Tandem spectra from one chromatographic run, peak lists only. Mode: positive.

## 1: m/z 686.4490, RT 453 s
131.071 1
171.140 1
183.112 1
209.131 1
239.084 2
339.815 2
376.204 1
391.280 1
571.420 11
587.413 2
589.428 100
590.431 39
591.434 10
605.404 5
613.329 1
654.394 1
669.521 1
680.983 2

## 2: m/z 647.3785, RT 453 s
142.938 53
177.114 26
221.137 29
239.089 27
263.242 21
265.099 35
371.228 23
395.220 24
479.335 23
527.391 59
528.405 23
529.398 23
559.289 24
567.373 21
567.446 100
568.455 81
609.942 27
645.414 45

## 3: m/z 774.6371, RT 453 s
133.088 3
227.205 2
283.106 2
311.295 2
401.230 2
659.471 6
672.525 2
673.529 2
677.479 100
678.483 41
679.485 13
680.487 4
691.363 5
693.454 4
719.207 2
757.421 2
757.555 3
772.511 2

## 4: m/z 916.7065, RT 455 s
109.103 11
175.989 6
229.923 8
247.935 8
265.165 8
309.279 100
310.281 15
311.289 8
319.936 7
321.930 18
451.952 6
453.949 10
565.965 9
657.973 9
677.974 18
789.991 20
899.630 9
900.629 8

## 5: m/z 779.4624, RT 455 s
177.108 9
221.139 8
239.087 11
243.122 8
283.112 10
309.277 21
503.303 8
659.472 98
660.472 39
661.482 14
677.475 31
678.485 100
679.488 48
680.488 27
699.529 22
700.533 19
763.516 25
768.005 8

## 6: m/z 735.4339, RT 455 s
117.087 9
227.127 10
227.203 12
237.070 11
239.089 21
250.229 10
309.277 27
615.443 100
616.447 29
617.449 9
633.451 12
634.459 61
635.462 34
636.458 11
655.492 30
656.490 25
719.493 10
731.568 12

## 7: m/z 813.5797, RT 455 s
101.060 2
133.086 7
227.200 3
262.163 2
317.310 3
339.287 6
379.177 2
419.240 3
435.221 3
441.220 3
716.549 100
717.554 40
718.559 8
719.553 2
721.382 3
721.507 78
722.513 4
797.493 2

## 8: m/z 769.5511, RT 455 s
124.991 3
133.085 5
177.112 4
195.144 4
221.138 3
233.062 4
295.687 3
371.337 3
655.498 3
672.525 98
673.530 36
674.535 9
675.534 3
677.480 100
678.484 3
751.550 4
766.453 3
767.467 3

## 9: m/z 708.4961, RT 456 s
98.100 8
133.084 10
183.129 8
219.118 12
273.074 11
283.257 11
287.165 10
294.229 8
337.104 12
344.751 8
365.136 11
628.498 100
629.498 35
630.498 13
633.455 18
694.174 8
705.450 8
705.513 19

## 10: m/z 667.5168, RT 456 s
102.069 19
133.086 100
177.111 30
298.243 27
311.296 28
333.183 22
393.219 22
421.244 25
585.459 26
589.425 71
590.430 21
658.963 63
659.466 34
659.962 34
661.948 24
664.442 26
664.465 20
665.419 32

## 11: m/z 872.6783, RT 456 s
96.094 5
151.096 6
194.118 7
309.279 100
310.284 42
311.286 7
339.291 5
353.305 6
361.328 6
378.359 6
441.225 8
458.310 6
459.317 6
463.275 8
855.606 7
856.616 6
868.476 7
869.470 6

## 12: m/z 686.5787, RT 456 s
123.137 22
133.090 24
177.111 30
224.137 26
238.158 22
259.187 22
265.160 35
280.190 22
299.725 25
371.244 48
384.246 22
393.345 32
589.433 100
590.421 36
669.515 99
670.517 45
671.524 27
682.001 27

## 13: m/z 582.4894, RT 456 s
133.086 7
177.113 2
221.140 4
226.046 2
283.263 100
284.266 21
285.269 5
309.188 3
357.191 3
367.743 3
415.342 3
441.229 3
502.377 3
558.657 2
565.433 25
566.437 6
567.423 3
580.348 2

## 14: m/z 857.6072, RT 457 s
133.085 8
309.279 11
419.237 6
441.225 25
442.233 12
485.249 7
648.943 6
721.331 5
757.515 6
760.574 100
761.580 48
762.582 10
763.578 7
765.050 5
765.534 57
766.531 10
840.560 6
854.616 5

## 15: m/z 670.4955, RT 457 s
102.068 10
107.069 6
133.087 17
142.108 6
311.298 8
365.129 7
365.763 10
377.207 11
547.878 7
589.432 18
635.465 7
658.966 15
659.470 10
667.479 100
667.981 95
668.090 6
668.489 33
668.973 17

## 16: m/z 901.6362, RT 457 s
108.052 12
133.088 21
177.123 9
199.136 10
231.060 11
294.314 10
298.233 10
442.220 11
666.960 10
699.379 11
804.607 100
805.606 66
806.615 13
807.611 10
809.552 98
810.569 34
898.645 11
899.532 12

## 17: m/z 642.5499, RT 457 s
131.070 20
133.087 51
177.112 49
221.137 36
243.151 30
265.166 33
299.294 21
313.312 21
341.776 32
357.338 18
415.254 26
455.339 27
524.826 49
611.414 34
625.487 97
626.491 61
636.951 100
637.452 55

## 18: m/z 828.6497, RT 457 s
107.071 6
115.113 16
117.093 6
173.154 20
231.195 15
289.237 5
309.278 100
310.283 23
334.326 10
339.288 24
399.327 11
414.286 5
419.237 14
441.226 16
457.335 6
485.259 6
811.571 12
812.580 10

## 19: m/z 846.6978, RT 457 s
173.152 80
231.196 100
233.177 38
289.236 59
331.215 62
334.337 48
339.289 84
347.277 33
355.065 33
417.339 35
419.240 83
435.214 39
435.349 41
441.225 78
751.504 61
765.546 37
766.530 36
829.621 36

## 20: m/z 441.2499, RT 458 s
107.084 14
133.103 19
137.091 14
142.939 34
151.096 100
157.103 13
188.127 26
207.209 13
267.183 15
272.089 14
341.284 19
400.294 68
401.297 30
404.327 18
413.121 14
423.366 15
424.340 18
439.335 27

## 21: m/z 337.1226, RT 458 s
107.069 100
139.115 53
153.025 53
153.104 55
181.055 63
211.016 53
214.068 50
228.081 53
234.043 63
257.241 50
259.242 50
266.134 50
295.193 80
312.233 53
319.271 50
335.123 68
335.226 58
335.336 53

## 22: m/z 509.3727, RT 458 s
103.055 17
109.101 28
111.080 19
133.085 23
197.082 19
239.235 51
257.248 57
271.257 22
283.175 100
339.289 53
383.318 22
384.314 19
427.340 34
428.349 21
493.410 67
494.409 23
507.327 19
507.369 34

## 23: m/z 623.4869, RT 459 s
127.150 24
131.070 35
133.086 100
141.115 30
177.111 50
221.139 38
295.694 24
311.295 39
369.144 31
377.214 42
415.320 24
479.330 27
614.933 79
615.438 43
615.947 54
617.413 40
617.914 43
620.429 39

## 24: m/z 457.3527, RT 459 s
113.059 12
151.096 19
200.130 13
239.238 15
263.101 12
307.223 14
319.116 16
334.158 15
361.327 43
371.332 18
399.336 17
414.302 28
415.285 15
419.342 14
441.361 21
454.339 13
455.278 34
455.335 100

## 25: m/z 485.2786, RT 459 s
95.087 17
112.086 18
135.046 16
155.098 20
213.110 43
231.124 50
232.126 21
237.226 17
257.184 17
309.709 18
313.273 76
441.226 19
464.416 20
465.263 18
469.355 100
482.352 20
482.381 29
483.330 18

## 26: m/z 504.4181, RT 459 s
189.118 10
210.121 10
213.112 100
214.115 14
231.000 9
231.122 78
232.127 21
313.273 76
314.276 18
329.245 10
339.335 10
427.339 23
443.308 12
461.319 11
469.350 65
470.351 21
471.350 11
504.414 13

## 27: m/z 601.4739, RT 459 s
102.068 11
117.092 11
122.065 13
124.082 10
133.085 62
141.114 13
155.180 10
345.155 10
581.454 19
582.462 10
592.926 96
593.430 72
593.923 20
594.432 11
595.407 30
595.913 9
598.487 100
599.492 61

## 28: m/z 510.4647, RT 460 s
133.084 12
134.091 5
177.111 18
211.244 6
221.133 5
239.238 6
283.175 41
299.296 5
300.300 6
343.317 7
354.250 5
405.355 4
441.233 5
449.390 4
450.381 5
493.412 100
494.414 33
495.414 10

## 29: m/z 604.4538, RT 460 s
102.067 6
117.090 4
133.086 13
155.178 5
177.112 21
357.341 5
592.926 23
593.427 23
593.930 9
594.437 5
595.402 12
595.902 7
596.406 5
599.453 5
601.442 98
601.942 100
602.442 40
602.944 16

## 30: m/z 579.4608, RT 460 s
102.067 16
124.082 11
133.086 63
177.112 39
178.114 13
252.165 12
309.192 12
377.216 22
419.224 17
427.309 12
570.913 94
571.415 100
571.919 19
573.391 15
573.892 18
576.401 23
577.374 13
577.424 12

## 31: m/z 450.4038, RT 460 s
95.091 4
109.103 4
120.081 4
141.126 7
149.022 10
195.122 6
209.100 4
227.124 4
257.223 7
283.262 100
284.265 24
285.267 5
301.269 4
397.286 4
417.339 5
433.352 11
434.349 7
436.377 5

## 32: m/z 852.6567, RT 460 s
115.114 31
187.100 28
231.198 26
339.289 33
419.243 42
435.207 52
441.229 80
442.237 33
443.224 51
509.343 36
510.342 33
757.508 27
758.526 34
808.009 27
848.659 100
849.568 34
850.042 29
851.067 47

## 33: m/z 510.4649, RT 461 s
133.087 18
177.112 9
195.121 2
211.240 3
221.138 3
239.149 3
255.266 3
265.164 2
283.175 20
284.181 5
299.295 8
300.299 3
343.321 6
344.324 2
449.388 4
493.409 100
494.412 29
495.416 6

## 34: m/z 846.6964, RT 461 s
115.111 29
117.091 18
173.151 100
174.154 17
199.171 17
227.200 32
231.195 85
232.201 27
233.173 31
249.208 17
289.238 39
339.287 41
347.273 26
829.621 36
830.630 18
843.541 18
843.562 26
844.044 19

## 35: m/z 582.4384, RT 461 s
102.067 4
133.085 13
146.094 4
177.113 5
221.137 6
225.256 4
333.187 7
458.785 9
570.913 21
571.414 31
571.915 15
573.397 13
573.891 6
579.325 4
579.427 100
579.929 80
580.432 43
580.932 14

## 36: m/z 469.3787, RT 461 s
97.098 11
127.152 8
133.086 35
157.086 14
158.089 10
175.096 15
177.113 21
213.114 8
217.192 8
239.148 61
240.151 10
299.296 11
344.323 8
373.214 9
449.383 100
450.388 75
451.391 10
467.328 16

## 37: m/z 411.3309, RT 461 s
107.072 89
107.087 38
173.099 41
206.155 30
211.210 31
238.069 30
251.047 32
253.054 28
254.057 28
271.156 34
279.229 30
283.233 37
317.256 28
317.305 100
352.397 45
378.404 28
394.369 68
396.423 61

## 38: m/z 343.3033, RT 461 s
91.052 7
101.059 10
105.033 15
106.043 7
111.044 33
129.055 61
147.067 8
163.074 100
228.114 7
267.264 7
277.289 7
283.264 6
325.280 15
326.287 7
327.076 7
340.398 17
341.286 7
341.400 51

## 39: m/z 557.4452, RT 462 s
124.080 8
133.086 27
177.111 18
223.063 6
227.164 8
333.186 5
373.100 6
428.254 6
436.778 8
437.284 9
548.902 100
549.402 72
549.901 26
551.379 18
551.878 10
554.466 11
555.401 5
555.468 11

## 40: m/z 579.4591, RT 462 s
133.084 40
146.094 31
177.108 40
207.098 29
221.138 46
251.126 35
383.239 100
384.244 52
399.337 39
501.391 38
570.913 72
571.415 47
571.919 35
572.403 32
573.934 30
576.394 54
577.371 30
577.410 71

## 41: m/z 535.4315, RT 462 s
133.086 18
177.111 12
221.137 5
283.263 6
313.320 7
333.188 6
399.330 7
417.229 6
417.336 13
526.888 100
526.969 6
527.387 50
527.888 12
528.393 5
529.362 23
529.859 8
530.368 8
533.355 7

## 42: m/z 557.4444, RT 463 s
133.086 24
144.075 13
177.112 13
223.063 10
371.098 12
436.771 10
527.391 11
548.900 75
549.401 100
549.902 35
550.404 14
551.375 28
551.878 25
554.423 14
554.466 14
555.288 15
555.378 10
555.450 11

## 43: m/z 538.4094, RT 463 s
133.085 14
177.110 8
188.104 6
313.308 8
357.335 3
414.767 4
526.887 49
527.389 36
527.890 22
528.393 8
529.365 31
529.864 20
530.365 6
535.401 100
535.840 4
535.902 79
536.406 33
536.905 7

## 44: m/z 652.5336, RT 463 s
178.124 8
221.073 8
227.132 8
251.064 8
269.714 9
293.149 8
309.279 100
310.281 39
337.103 18
338.114 15
353.311 11
419.335 9
486.834 8
527.302 8
635.470 50
636.480 8
637.486 9
638.492 9

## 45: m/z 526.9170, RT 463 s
133.045 41
133.085 100
146.094 37
243.148 35
244.157 34
342.282 49
357.336 42
385.807 39
388.271 39
407.251 37
415.262 46
518.372 56
523.851 58
524.349 65
524.394 38
524.426 38
524.461 42
525.359 63

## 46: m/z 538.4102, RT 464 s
133.085 17
177.110 7
341.777 7
377.204 6
385.803 5
526.888 50
527.386 51
527.890 17
528.394 6
528.887 5
529.362 26
529.862 23
530.370 6
535.274 7
535.401 100
535.901 59
536.404 32
536.901 11

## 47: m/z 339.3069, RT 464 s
109.103 15
151.074 13
163.073 17
189.014 13
257.242 14
337.103 100

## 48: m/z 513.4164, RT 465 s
117.089 4
133.084 16
177.090 10
177.112 6
221.141 7
298.168 4
313.311 4
392.751 12
395.220 4
470.206 4
496.373 8
504.874 100
505.377 54
505.878 24
507.353 32
507.853 13
508.354 8
511.355 7

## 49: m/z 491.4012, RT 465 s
102.066 4
124.080 6
133.085 14
177.112 4
362.222 9
370.738 10
371.241 5
373.216 4
474.347 5
474.848 5
482.862 100
483.364 54
483.863 28
484.361 5
485.339 31
485.841 12
486.340 6
489.355 3

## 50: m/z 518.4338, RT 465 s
177.091 13
189.113 11
210.120 9
227.128 42
228.127 10
245.139 100
246.142 9
247.144 7
309.281 24
310.284 10
313.272 77
314.277 17
395.226 8
483.370 87
484.371 13
485.355 8
507.359 10
516.395 8

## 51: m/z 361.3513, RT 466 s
105.033 27
111.045 6
126.101 6
128.149 5
133.083 10
151.098 7
163.075 100
164.079 22
230.975 5
246.124 6
305.243 5
346.322 6
359.261 5

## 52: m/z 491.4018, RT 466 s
133.085 8
177.110 10
221.139 4
357.334 4
362.221 11
362.725 4
370.737 5
371.237 4
373.213 9
474.351 4
482.861 100
483.363 61
483.864 19
484.365 6
485.338 39
485.838 23
486.340 4
489.353 4

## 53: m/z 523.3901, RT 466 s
147.069 17
173.082 16
209.120 16
246.137 23
283.175 20
293.694 22
309.280 99
310.281 52
311.287 26
312.286 21
315.302 17
460.387 18
479.382 20
503.389 22
504.390 19
507.422 33
521.214 100
521.346 46

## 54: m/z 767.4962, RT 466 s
181.047 63
211.091 32
227.196 42
228.128 32
253.069 44
309.133 95
321.132 29
365.142 38
421.221 39
437.210 92
496.230 74
565.294 64
580.321 82
582.330 30
609.326 63
625.322 100
721.441 39
765.455 38

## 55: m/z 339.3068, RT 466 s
112.086 10
116.977 8
125.089 9
137.133 10
163.044 10
163.073 11
165.173 10
223.094 8
223.207 9
268.719 10
337.106 100
337.156 12

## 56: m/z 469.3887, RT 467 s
133.087 10
177.113 10
313.308 6
333.191 4
340.211 11
348.724 5
349.224 8
351.203 9
427.319 8
437.235 4
452.335 10
460.848 100
461.349 45
461.848 20
463.326 57
463.827 24
464.328 9
467.330 4

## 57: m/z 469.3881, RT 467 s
102.067 4
133.085 12
177.115 7
221.138 6
243.150 5
313.310 6
340.209 10
341.214 4
348.724 10
351.201 13
427.316 6
460.847 100
461.348 47
461.851 16
462.358 4
463.326 50
463.825 27
464.331 4

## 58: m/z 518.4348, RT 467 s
125.095 8
171.103 4
177.091 10
215.128 5
227.128 69
228.131 9
243.123 5
245.138 100
246.142 12
309.284 11
313.274 60
314.274 14
377.194 5
483.368 45
484.369 14
485.371 6
499.360 5
516.366 5

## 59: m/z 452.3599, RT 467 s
133.083 28
141.127 22
177.111 23
210.117 19
221.140 22
243.151 19
329.184 30
329.683 18
340.209 38
340.715 20
441.312 100
441.815 49
442.313 32
449.295 21
449.823 53
450.220 21
450.330 32
450.827 26

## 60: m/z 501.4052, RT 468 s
125.096 10
171.103 8
177.096 9
189.114 12
195.122 41
227.128 97
228.132 25
239.233 7
245.138 100
246.140 21
313.273 93
314.274 25
326.308 7
405.357 28
406.356 13
483.368 55
484.370 20
485.369 9

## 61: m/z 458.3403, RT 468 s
120.082 2
133.086 10
151.097 32
152.100 3
155.100 4
164.099 2
166.085 2
211.243 3
221.134 2
231.060 3
299.294 3
313.273 2
361.332 100
362.333 26
363.337 4
378.358 3
425.330 3
456.342 2

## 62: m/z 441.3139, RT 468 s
107.070 7
133.087 46
134.088 6
135.106 5
146.098 5
151.096 62
152.103 12
155.100 6
177.114 16
179.118 5
199.127 8
222.148 6
280.237 5
299.294 9
361.331 100
362.334 14
363.336 8
439.345 9

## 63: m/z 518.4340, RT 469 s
105.035 15
107.085 15
125.096 16
177.092 22
227.128 79
228.129 32
231.123 13
243.121 31
245.138 93
283.199 14
313.273 76
314.279 25
479.237 13
481.352 40
482.351 13
483.367 100
484.370 42
499.354 13

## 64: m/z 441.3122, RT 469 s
111.118 4
117.093 4
124.081 4
133.085 22
146.072 4
151.097 100
152.102 5
155.182 6
188.099 7
209.807 5
211.242 5
269.290 5
299.292 9
313.269 4
361.332 88
362.336 19
371.305 5
439.338 5

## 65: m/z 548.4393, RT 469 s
121.103 10
133.087 34
177.110 19
215.142 10
417.246 14
417.336 13
449.380 13
471.367 18
511.410 11
527.384 14
539.893 100
540.400 63
540.490 11
540.897 18
541.411 17
542.374 21
542.879 22
546.372 11

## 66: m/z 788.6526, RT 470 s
89.060 12
133.086 23
161.115 23
221.140 15
265.166 15
309.194 16
311.298 16
313.310 32
337.112 19
353.221 12
357.331 15
531.345 12
547.333 18
691.492 26
771.580 100
772.587 54
773.604 20
774.587 13

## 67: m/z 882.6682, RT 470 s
133.100 33
173.155 52
175.133 35
283.269 54
289.239 33
307.196 36
339.712 35
383.309 61
384.322 61
463.285 41
485.254 100
523.351 58
554.291 35
660.451 41
873.047 33
878.668 33
879.676 52
880.577 51

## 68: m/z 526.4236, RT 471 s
123.115 14
133.085 31
227.127 29
245.142 14
339.289 21
485.246 22
507.424 32
509.375 24
517.879 100
518.386 69
518.886 34
519.380 19
519.898 14
520.362 36
523.361 91
524.365 87
524.412 16
524.456 34

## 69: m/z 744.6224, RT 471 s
133.087 31
134.091 19
177.111 21
221.139 22
223.154 12
269.289 13
283.178 13
309.194 21
313.311 34
357.340 15
441.270 13
472.248 13
503.297 13
540.385 12
647.470 13
727.559 100
728.558 52
729.565 23

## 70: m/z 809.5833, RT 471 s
109.103 24
141.131 24
188.077 27
227.208 24
249.150 25
267.176 25
313.725 25
329.238 25
361.351 26
375.728 25
380.793 26
485.247 56
486.270 26
806.591 49
806.787 25
807.508 33
807.570 100
808.047 38

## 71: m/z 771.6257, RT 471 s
97.102 28
133.085 100
161.116 27
175.095 34
177.113 68
221.139 40
225.257 30
265.165 56
309.189 49
313.310 83
353.217 36
357.335 87
365.139 24
401.362 28
533.439 34
547.334 44
563.409 23
727.537 42

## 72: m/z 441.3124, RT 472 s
107.072 8
117.092 11
133.087 36
151.096 94
152.100 22
163.145 7
175.131 7
186.076 11
199.156 6
217.212 6
227.134 6
234.174 6
299.297 9
361.331 100
362.338 23
363.326 12
423.335 6
439.351 17

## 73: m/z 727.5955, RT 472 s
133.086 100
155.179 20
171.101 17
177.113 48
221.138 39
265.161 31
309.192 29
313.310 65
314.320 31
327.205 17
357.337 40
358.339 21
397.251 23
415.250 16
503.307 44
504.305 20
640.512 16
647.470 31

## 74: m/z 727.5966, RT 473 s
133.085 100
134.088 14
161.116 15
175.097 12
177.112 74
221.137 39
225.255 25
265.163 54
269.282 10
309.190 32
313.310 61
353.216 15
357.335 41
358.335 12
503.306 30
504.312 16
647.470 11
724.490 10

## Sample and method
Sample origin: Homo sapiens
Mass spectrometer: maXis
Run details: material: skin swab
Project: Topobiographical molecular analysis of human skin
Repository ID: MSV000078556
